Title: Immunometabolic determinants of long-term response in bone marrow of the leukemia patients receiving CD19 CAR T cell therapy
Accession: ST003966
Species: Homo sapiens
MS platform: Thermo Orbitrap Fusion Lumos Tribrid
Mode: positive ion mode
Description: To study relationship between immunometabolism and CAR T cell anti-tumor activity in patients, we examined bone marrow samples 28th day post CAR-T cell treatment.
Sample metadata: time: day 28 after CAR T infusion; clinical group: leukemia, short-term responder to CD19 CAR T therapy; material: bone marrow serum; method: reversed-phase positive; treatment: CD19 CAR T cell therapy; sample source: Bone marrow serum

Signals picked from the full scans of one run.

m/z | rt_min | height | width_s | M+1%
350.2901 | 10.35 | 1.7e6 | 2 | -
268.6178 | 10.35 | 1.5e6 | 3 | -
512.5038 | 10.35 | 1.4e6 | 2 | -
355.2455 | 10.35 | 1.4e6 | 2 | -
537.2271 | 10.35 | 1.4e6 | 3 | 37
652.4735 | 10.35 | 1.2e6 | 7 | 78
528.2831 | 10.35 | 1.1e6 | 2 | 94
785.5797 | 10.35 | 8.7e5 | 54 | -
502.2906 | 10.35 | 7.6e5 | 3 | -
999.6404 | 10.35 | 5.8e5 | 3 | -
462.2993 | 10.35 | 5.6e5 | 3 | -
269.1169 | 10.36 | 1.9e6 | 4 | 40
704.5777 | 10.36 | 1.9e6 | 86 | 32
536.2281 | 10.36 | 1.1e6 | 3 | -
722.5041 | 10.36 | 1.1e6 | 5 | 60
378.3214 | 10.36 | 8.5e5 | 2 | -
689.5591 | 10.36 | 8.4e5 | 39 | -
484.3657 | 10.36 | 5.8e5 | 6 | -
255.0839 | 10.36 | 3.2e6 | 3 | 14
702.5624 | 10.36 | 2.9e6 | 81 | -
557.4133 | 10.36 | 1.6e6 | 6 | 55
678.4780 | 10.36 | 1.6e6 | 3 | -
758.5648 | 10.36 | 1.4e6 | 59 | -
630.4603 | 10.36 | 1.2e6 | 6 | 66
744.5534 | 10.36 | 1.2e6 | 57 | -
747.5339 | 10.36 | 7.9e5 | 8 | 105
634.4522 | 10.37 | 1.3e6 | 3 | 51
550.8154 | 10.37 | 1.1e6 | 14 | 78
725.5208 | 10.37 | 8.3e5 | 8 | 86
101.5087 | 10.39 | 2.4e6 | 7 | -
141.9935 | 10.39 | 2.3e6 | 11 | -
590.4264 | 10.39 | 1.6e6 | 4 | 37
165.9909 | 10.39 | 1.3e6 | 77 | -
478.3291 | 10.39 | 9.4e5 | 23 | 41
321.2790 | 10.39 | 7.7e5 | 4 | -
400.7644 | 10.39 | 7.1e5 | 11 | -
362.6242 | 10.39 | 5.9e5 | 9 | -
311.6618 | 10.40 | 3.3e6 | 11 | 9
546.4000 | 10.40 | 1.4e6 | 4 | 35
384.3472 | 10.40 | 9.1e5 | 5 | -
798.5660 | 10.40 | 7.4e5 | 9 | -
132.5312 | 10.40 | 6.0e5 | 34 | -
463.3419 | 10.41 | 5.8e5 | 10 | -
324.1469 | 10.42 | 1.3e6 | 2 | -
403.1363 | 10.42 | 1.2e6 | 3 | -
502.3739 | 10.42 | 9.3e5 | 6 | -
405.1520 | 10.42 | 8.0e5 | 4 | -
474.0739 | 10.42 | 7.7e5 | 2 | -
458.3475 | 10.42 | 7.2e5 | 4 | -
681.9294 | 10.42 | 7.0e5 | 19 | -
123.0804 | 10.43 | 4.0e6 | 13 | -
113.0166 | 10.43 | 2.3e6 | 7 | -
312.1624 | 10.43 | 1.8e6 | 10 | -
379.7428 | 10.43 | 1.3e6 | 11 | -
521.4194 | 10.43 | 1.3e6 | 2 | -
320.1679 | 10.43 | 1.2e6 | 10 | -
535.4003 | 10.43 | 9.1e5 | 8 | -
626.2960 | 10.43 | 6.1e5 | 19 | -
343.2855 | 10.43 | 5.9e5 | 3 | -
228.2324 | 10.44 | 4.1e6 | 3 | 13
438.2980 | 10.44 | 1.8e6 | 3 | -
703.5080 | 10.44 | 8.7e5 | 6 | 80
284.9110 | 10.45 | 1.3e6 | 41 | -
380.3007 | 10.45 | 9.0e5 | 5 | -
401.2643 | 10.46 | 6.8e5 | 11 | -
527.3797 | 10.46 | 5.8e5 | 15 | -
311.1626 | 10.47 | 1.9e6 | 10 | -
117.9595 | 10.47 | 1.7e6 | 44 | -
291.8898 | 10.47 | 6.6e5 | 16 | -
552.8311 | 10.47 | 6.1e5 | 9 | 110
167.9864 | 10.47 | 6.0e5 | 69 | -
122.0964 | 10.48 | 2.4e6 | 22 | -
732.5457 | 10.48 | 7.6e5 | 6 | -
681.4947 | 10.48 | 6.4e5 | 7 | -
627.2949 | 10.49 | 1.2e6 | 16 | 53
608.4476 | 10.49 | 9.2e5 | 8 | -
688.5209 | 10.49 | 8.8e5 | 4 | -
716.5227 | 10.49 | 6.7e5 | 30 | -
178.2878 | 10.50 | 2.8e6 | 5 | -
644.4948 | 10.50 | 1.0e6 | 6 | 44
333.9142 | 10.50 | 8.1e5 | 11 | -
506.3596 | 10.50 | 6.7e5 | 13 | -
600.4683 | 10.51 | 1.6e6 | 4 | 26
586.4337 | 10.52 | 7.1e5 | 10 | -
512.4155 | 10.54 | 1.6e6 | 5 | 25
228.2324 | 10.55 | 4.6e6 | 3 | -
556.4417 | 10.55 | 1.5e6 | 5 | 40
221.6159 | 10.55 | 5.2e6 | 3 | -
331.2129 | 10.55 | 3.4e6 | 2 | -
442.2721 | 10.55 | 3.0e6 | 3 | 53
190.0009 | 10.55 | 2.8e6 | 2 | -
441.7721 | 10.55 | 2.4e6 | 3 | -
222.1146 | 10.55 | 2.4e6 | 3 | 29
211.2056 | 10.55 | 1.8e6 | 2 | -
285.2426 | 10.55 | 1.7e6 | 3 | -
508.1015 | 10.55 | 1.2e6 | 2 | -
570.8688 | 10.55 | 1.0e6 | 3 | -
191.9963 | 10.55 | 9.3e5 | 2 | -
673.5279 | 10.55 | 7.7e5 | 14 | -
560.3786 | 10.55 | 6.9e5 | 4 | -
470.2306 | 10.55 | 5.9e5 | 3 | -
123.0804 | 10.56 | 4.0e6 | 7 | -
468.3892 | 10.56 | 1.9e6 | 5 | 35
540.5350 | 10.56 | 1.7e6 | 2 | -
571.3706 | 10.56 | 1.4e6 | 3 | 77
424.3635 | 10.56 | 1.4e6 | 6 | 32
549.1281 | 10.56 | 1.0e6 | 3 | -
394.3162 | 10.56 | 9.7e5 | 4 | -
465.3572 | 10.56 | 7.6e5 | 11 | -
530.3672 | 10.56 | 5.6e5 | 3 | -
397.3313 | 10.57 | 8.5e5 | 4 | -
679.4480 | 10.57 | 7.7e5 | 13 | 49
442.3891 | 10.57 | 6.3e5 | 8 | -
115.9640 | 10.58 | 3.6e6 | 4 | -
122.0964 | 10.58 | 2.5e6 | 6 | -
508.3396 | 10.58 | 2.2e6 | 10 | 39
208.0153 | 10.58 | 1.2e6 | 63 | -
334.9120 | 10.59 | 2.1e6 | 20 | -
207.0175 | 10.59 | 1.8e6 | 95 | -
112.5196 | 10.59 | 1.6e6 | 19 | -
453.2462 | 10.59 | 7.2e5 | 3 | -
294.8832 | 10.60 | 6.4e5 | 29 | -
122.0963 | 10.61 | 2.6e6 | 3 | -
293.8855 | 10.61 | 1.2e6 | 21 | -
101.0115 | 10.61 | 1.0e6 | 10 | -
464.3135 | 10.61 | 5.7e5 | 3 | -
115.9640 | 10.62 | 3.0e6 | 2 | -
114.0165 | 10.62 | 9.6e5 | 10 | -
556.4417 | 10.63 | 1.4e6 | 3 | -
350.2901 | 10.63 | 1.2e6 | 10 | -
428.3371 | 10.63 | 6.2e5 | 3 | -
123.0804 | 10.64 | 4.3e6 | 5 | -
512.4155 | 10.64 | 1.6e6 | 3 | -
501.3947 | 10.64 | 1.0e6 | 2 | -
292.8879 | 10.65 | 1.5e6 | 8 | -
570.3554 | 10.66 | 2.2e6 | 8 | 39
166.9888 | 10.66 | 1.2e6 | 67 | -
141.9888 | 10.66 | 7.7e5 | 69 | -
336.3260 | 10.67 | 6.2e5 | 3 | -
380.3370 | 10.68 | 1.2e6 | 4 | -
363.3105 | 10.68 | 9.2e5 | 5 | -
319.2844 | 10.69 | 3.4e6 | 3 | 25
336.3109 | 10.69 | 2.9e6 | 3 | 23
178.2880 | 10.69 | 2.6e6 | 8 | -
371.1011 | 10.69 | 2.1e6 | 2 | -
364.3422 | 10.69 | 2.1e6 | 3 | -
463.1308 | 10.69 | 2.0e6 | 2 | -
297.0826 | 10.69 | 1.7e6 | 2 | -
223.0638 | 10.69 | 1.7e6 | 3 | -
341.2663 | 10.69 | 1.5e6 | 3 | -
445.1201 | 10.69 | 1.3e6 | 2 | -
480.1573 | 10.69 | 1.0e6 | 2 | -
355.0698 | 10.69 | 9.8e5 | 5 | -
425.3638 | 10.69 | 9.7e5 | 2 | -
389.3417 | 10.69 | 9.2e5 | 3 | -
337.1473 | 10.69 | 3.1e6 | 3 | -
115.9640 | 10.69 | 3.0e6 | 43 | -
467.3730 | 10.69 | 2.3e6 | 3 | -
489.3557 | 10.69 | 1.3e6 | 3 | -
449.3624 | 10.69 | 1.3e6 | 3 | -
526.1047 | 10.69 | 1.2e6 | 3 | -
339.1429 | 10.69 | 6.5e5 | 4 | -
336.1498 | 10.70 | 4.3e6 | 3 | -
525.1065 | 10.70 | 1.1e6 | 3 | -
431.3520 | 10.70 | 8.3e5 | 3 | -
512.4312 | 10.70 | 7.0e5 | 7 | -
380.1678 | 10.70 | 6.2e5 | 11 | -
228.2324 | 10.71 | 1.0e6 | 4 | -
885.4919 | 10.73 | 9.1e5 | 36 | -
291.8899 | 10.73 | 6.2e5 | 6 | -
302.1410 | 10.74 | 1.1e6 | 11 | 53
101.0115 | 10.74 | 8.6e5 | 5 | -
746.5623 | 10.74 | 6.7e5 | 7 | -
122.0964 | 10.75 | 3.2e6 | 7 | -
178.2906 | 10.75 | 1.8e6 | 3 | -
702.5351 | 10.75 | 1.2e6 | 4 | 41
658.5100 | 10.76 | 2.1e6 | 6 | 41
352.3210 | 10.76 | 1.5e6 | 4 | -
301.6414 | 10.76 | 1.1e6 | 9 | -
813.6845 | 10.76 | 9.1e5 | 5 | -
509.3813 | 10.76 | 7.8e5 | 3 | -
603.2740 | 10.76 | 7.0e5 | 10 | -
268.2455 | 10.78 | 2.6e6 | 44 | 24
263.2369 | 10.78 | 1.9e6 | 2 | -
206.1056 | 10.78 | 1.7e6 | 2 | -
190.9988 | 10.78 | 1.1e6 | 4 | -
614.4838 | 10.79 | 3.1e6 | 5 | 32
206.6047 | 10.79 | 2.4e6 | 3 | -
531.2746 | 10.79 | 7.0e5 | 3 | -
383.2435 | 10.79 | 6.5e5 | 4 | -
337.2739 | 10.79 | 6.2e5 | 3 | -
537.4150 | 10.80 | 8.6e5 | 3 | -
570.4576 | 10.81 | 3.8e6 | 5 | 33
386.1654 | 10.81 | 3.7e6 | 3 | -
385.1673 | 10.81 | 2.6e6 | 3 | -
568.5663 | 10.81 | 1.0e6 | 2 | -
384.3108 | 10.81 | 6.2e5 | 3 | -
473.3631 | 10.81 | 5.9e5 | 8 | -
484.3993 | 10.81 | 5.7e5 | 15 | -
526.4313 | 10.82 | 4.2e6 | 5 | 30
178.2877 | 10.82 | 3.0e6 | 2 | -
654.3319 | 10.83 | 5.2e6 | 2 | 40
482.4051 | 10.83 | 4.3e6 | 6 | -
659.2873 | 10.83 | 1.9e6 | 2 | -
466.4103 | 10.83 | 7.3e5 | 9 | -
402.2851 | 10.83 | 6.3e5 | 12 | -
832.5840 | 10.84 | 2.4e6 | 57 | -
439.3818 | 10.84 | 1.2e6 | 6 | -
165.1134 | 10.84 | 7.5e5 | 7 | -
123.0804 | 10.85 | 5.3e6 | 13 | -
367.1890 | 10.85 | 4.2e6 | 3 | 23
443.3344 | 10.85 | 1.0e6 | 7 | -
517.1158 | 10.85 | 9.9e5 | 3 | -
395.3557 | 10.85 | 7.0e5 | 5 | -
399.3085 | 10.85 | 7.0e5 | 6 | -
311.1472 | 10.85 | 6.8e5 | 13 | -
483.4083 | 10.86 | 1.1e6 | 5 | -
239.1490 | 10.86 | 8.0e5 | 13 | -
377.3262 | 10.86 | 7.4e5 | 4 | -
379.3206 | 10.87 | 9.5e5 | 8 | -
438.3791 | 10.88 | 3.8e6 | 6 | -
427.3031 | 10.88 | 3.6e6 | 3 | 32
394.3527 | 10.88 | 2.2e6 | 6 | -
387.3106 | 10.88 | 2.0e6 | 3 | -
422.3844 | 10.88 | 1.2e6 | 6 | -
350.3264 | 10.89 | 1.6e6 | 13 | -
326.3054 | 10.89 | 9.6e5 | 2 | -
550.3870 | 10.89 | 6.8e5 | 19 | -
355.0697 | 10.89 | 6.1e5 | 5 | -
363.2202 | 10.89 | 5.7e5 | 10 | -
178.2900 | 10.89 | 2.2e6 | 5 | -
565.5665 | 10.89 | 2.0e6 | 17 | -
378.3578 | 10.89 | 1.0e6 | 7 | -
355.2825 | 10.89 | 7.8e5 | 10 | -
333.2999 | 10.89 | 7.2e5 | 13 | -
112.5194 | 10.90 | 1.1e6 | 6 | -
502.1052 | 10.90 | 9.9e5 | 5 | -
502.3010 | 10.90 | 8.2e5 | 16 | -
400.2697 | 10.90 | 6.6e5 | 3 | -
503.1042 | 10.90 | 6.3e5 | 3 | -
896.4630 | 10.91 | 1.9e6 | 3 | -
478.3010 | 10.91 | 8.8e5 | 17 | -
361.1672 | 10.92 | 4.5e6 | 3 | -
535.3979 | 10.92 | 3.2e6 | 3 | -
354.1736 | 10.92 | 1.8e6 | 3 | -
518.3220 | 10.92 | 1.6e6 | 2 | -
802.5359 | 10.92 | 1.6e6 | 5 | 49
810.5960 | 10.92 | 1.6e6 | 76 | -
353.1772 | 10.92 | 1.6e6 | 3 | -
668.2995 | 10.92 | 1.3e6 | 3 | -
669.2988 | 10.92 | 1.2e6 | 3 | -
568.3372 | 10.92 | 1.1e6 | 17 | -
116.9719 | 10.92 | 1.0e6 | 37 | -
311.1513 | 10.92 | 9.4e5 | 3 | -
453.1014 | 10.92 | 8.2e5 | 3 | -
450.2697 | 10.92 | 7.9e5 | 15 | -
453.2096 | 10.92 | 7.1e5 | 3 | -
504.2809 | 10.92 | 6.8e5 | 9 | -
696.4754 | 10.92 | 6.5e5 | 10 | -
362.1653 | 10.93 | 4.4e6 | 3 | -
363.1632 | 10.93 | 1.7e6 | 2 | -
278.1387 | 10.93 | 1.7e6 | 25 | -
679.4481 | 10.93 | 1.5e6 | 5 | 46
724.5056 | 10.93 | 1.5e6 | 7 | 50
833.5874 | 10.93 | 1.3e6 | 39 | -
434.2750 | 10.93 | 1.2e6 | 18 | -
788.6086 | 10.93 | 1.2e6 | 13 | -
752.5587 | 10.93 | 1.0e6 | 32 | 69
501.1071 | 10.93 | 1.0e6 | 4 | -
498.3454 | 10.93 | 9.2e5 | 7 | -
670.2981 | 10.93 | 9.0e5 | 2 | -
119.0855 | 10.93 | 8.9e5 | 12 | -
320.2068 | 10.93 | 8.2e5 | 14 | -
279.2320 | 10.93 | 8.0e5 | 5 | -
534.3275 | 10.93 | 7.6e5 | 18 | -
492.3170 | 10.93 | 6.1e5 | 7 | -
421.2618 | 10.93 | 6.1e5 | 4 | -
516.3167 | 10.93 | 5.8e5 | 14 | -
346.1858 | 10.93 | 5.7e5 | 13 | -
399.1992 | 10.93 | 5.6e5 | 3 | -
360.2382 | 10.94 | 1.7e6 | 22 | -
566.5700 | 10.94 | 9.7e5 | 15 | -
500.4306 | 10.94 | 6.6e5 | 7 | -
402.2126 | 10.94 | 5.7e5 | 11 | -
759.5705 | 10.94 | 5.7e5 | 3 | -
386.2173 | 10.94 | 5.7e5 | 22 | -
448.3637 | 10.95 | 1.0e6 | 3 | -
488.3220 | 10.95 | 8.1e5 | 19 | -
267.1590 | 10.95 | 7.5e5 | 23 | -
416.2280 | 10.95 | 6.4e5 | 6 | -
332.1704 | 10.95 | 6.4e5 | 26 | -
381.3363 | 10.96 | 2.3e6 | 4 | -
426.3945 | 10.96 | 2.0e6 | 4 | -
363.3258 | 10.96 | 1.0e6 | 7 | -
811.6018 | 10.96 | 6.7e5 | 10 | -
132.5312 | 10.96 | 6.7e5 | 25 | -
413.3263 | 10.97 | 1.9e6 | 3 | -
388.1811 | 10.97 | 1.5e6 | 2 | -
139.0753 | 10.97 | 1.5e6 | 20 | -
316.1756 | 10.97 | 1.0e6 | 28 | -
339.2892 | 10.97 | 8.7e5 | 2 | -
474.3060 | 10.97 | 7.7e5 | 18 | -
460.2036 | 10.97 | 7.6e5 | 15 | -
209.0129 | 10.97 | 6.9e5 | 70 | -
400.2329 | 10.97 | 6.6e5 | 12 | -
125.0597 | 10.97 | 5.7e5 | 14 | -
136.0215 | 10.97 | 5.7e5 | 13 | -
574.3938 | 10.98 | 8.1e5 | 3 | -
135.1168 | 10.98 | 6.8e5 | 23 | -
224.1234 | 10.99 | 1.7e6 | 2 | -
584.8840 | 10.99 | 1.6e6 | 3 | -
191.9963 | 10.99 | 1.3e6 | 3 | -
506.2957 | 10.99 | 8.0e5 | 18 | -
512.4317 | 10.99 | 7.4e5 | 9 | -
505.3506 | 10.99 | 6.9e5 | 8 | -
222.1490 | 10.99 | 6.5e5 | 6 | -
313.2740 | 11.00 | 3.8e6 | 3 | 23
190.0009 | 11.00 | 3.3e6 | 3 | -
239.2371 | 11.00 | 2.7e6 | 3 | -
244.1375 | 11.00 | 1.9e6 | 2 | -
215.1178 | 11.00 | 1.9e6 | 3 | -
597.3871 | 11.00 | 1.7e6 | 3 | 79
255.6454 | 11.00 | 1.5e6 | 2 | 53
586.3888 | 11.00 | 1.2e6 | 3 | -
237.1288 | 11.00 | 9.3e5 | 2 | -
596.8859 | 11.00 | 9.1e5 | 3 | -
530.4415 | 11.00 | 7.8e5 | 3 | -
441.2466 | 11.00 | 6.7e5 | 15 | -
145.1012 | 11.00 | 6.2e5 | 4 | -
239.1279 | 11.00 | 6.1e5 | 13 | -
311.1471 | 11.01 | 1.3e6 | 6 | -
365.1938 | 11.01 | 9.7e5 | 16 | -
511.2512 | 11.01 | 7.9e5 | 8 | -
350.2173 | 11.01 | 7.9e5 | 24 | -
124.0841 | 11.01 | 7.7e5 | 24 | -
133.1012 | 11.01 | 6.6e5 | 34 | -
339.1788 | 11.01 | 6.4e5 | 15 | -
309.1313 | 11.02 | 1.7e6 | 7 | -
425.2151 | 11.02 | 1.4e6 | 7 | -
421.2201 | 11.02 | 1.2e6 | 6 | -
481.2410 | 11.02 | 1.2e6 | 4 | -
409.1837 | 11.02 | 1.1e6 | 12 | -
399.1994 | 11.02 | 1.0e6 | 4 | -
536.4009 | 11.02 | 1.0e6 | 9 | -
430.2439 | 11.02 | 8.6e5 | 19 | -
288.1808 | 11.02 | 8.5e5 | 12 | -
425.2517 | 11.02 | 8.4e5 | 8 | -
367.2097 | 11.02 | 7.8e5 | 9 | -
444.2593 | 11.02 | 6.7e5 | 23 | -
193.1224 | 11.02 | 6.6e5 | 18 | -
488.2853 | 11.02 | 6.5e5 | 20 | -
427.2307 | 11.02 | 6.4e5 | 3 | -
532.3116 | 11.02 | 6.3e5 | 22 | -
492.2804 | 11.02 | 5.9e5 | 19 | -
309.1688 | 11.02 | 5.6e5 | 3 | -
178.2871 | 11.03 | 4.6e6 | 2 | -
518.3219 | 11.03 | 3.9e6 | 2 | -
828.5509 | 11.03 | 3.7e6 | 3 | 58
376.2329 | 11.03 | 3.1e6 | 12 | -
451.3034 | 11.03 | 3.0e6 | 3 | -
587.5485 | 11.03 | 2.6e6 | 5 | 43
559.3969 | 11.03 | 2.3e6 | 4 | -
778.5359 | 11.03 | 2.2e6 | 3 | 46
802.5362 | 11.03 | 2.2e6 | 4 | -
100.9670 | 11.03 | 2.0e6 | 37 | -
162.9674 | 11.03 | 2.0e6 | 4 | -
379.1917 | 11.03 | 1.9e6 | 3 | -
360.2017 | 11.03 | 1.7e6 | 13 | -
402.2488 | 11.03 | 1.5e6 | 17 | -
635.4852 | 11.03 | 1.1e6 | 4 | -
768.5545 | 11.03 | 1.1e6 | 20 | -
469.2410 | 11.03 | 1.0e6 | 13 | -
425.1783 | 11.03 | 1.0e6 | 5 | -
528.1205 | 11.03 | 1.0e6 | 6 | -
467.2617 | 11.03 | 1.0e6 | 14 | -
330.1911 | 11.03 | 9.6e5 | 10 | -
188.9787 | 11.03 | 9.6e5 | 25 | -
311.1105 | 11.03 | 8.7e5 | 4 | -
111.0804 | 11.03 | 8.6e5 | 40 | -
161.9696 | 11.03 | 8.6e5 | 16 | -
390.2123 | 11.03 | 8.6e5 | 21 | -
294.1337 | 11.03 | 8.5e5 | 15 | -
465.2462 | 11.03 | 8.4e5 | 5 | -
125.0901 | 11.03 | 8.3e5 | 9 | -
392.2644 | 11.03 | 7.5e5 | 9 | -
481.2777 | 11.03 | 7.3e5 | 12 | -
474.2697 | 11.03 | 7.1e5 | 18 | -
348.2381 | 11.03 | 6.8e5 | 23 | -
483.2197 | 11.03 | 6.6e5 | 4 | -
159.1168 | 11.03 | 6.1e5 | 22 | -
770.3680 | 11.04 | 4.9e6 | 2 | 70
809.5863 | 11.04 | 4.0e6 | 43 | -
140.9957 | 11.04 | 3.6e6 | 66 | -
955.5632 | 11.04 | 3.5e6 | 2 | -
338.1656 | 11.04 | 3.5e6 | 4 | -
346.2224 | 11.04 | 3.4e6 | 22 | 17
141.9936 | 11.04 | 3.2e6 | 39 | -
721.3298 | 11.04 | 3.1e6 | 3 | -
769.3691 | 11.04 | 3.0e6 | 2 | -
561.4124 | 11.04 | 2.7e6 | 4 | -
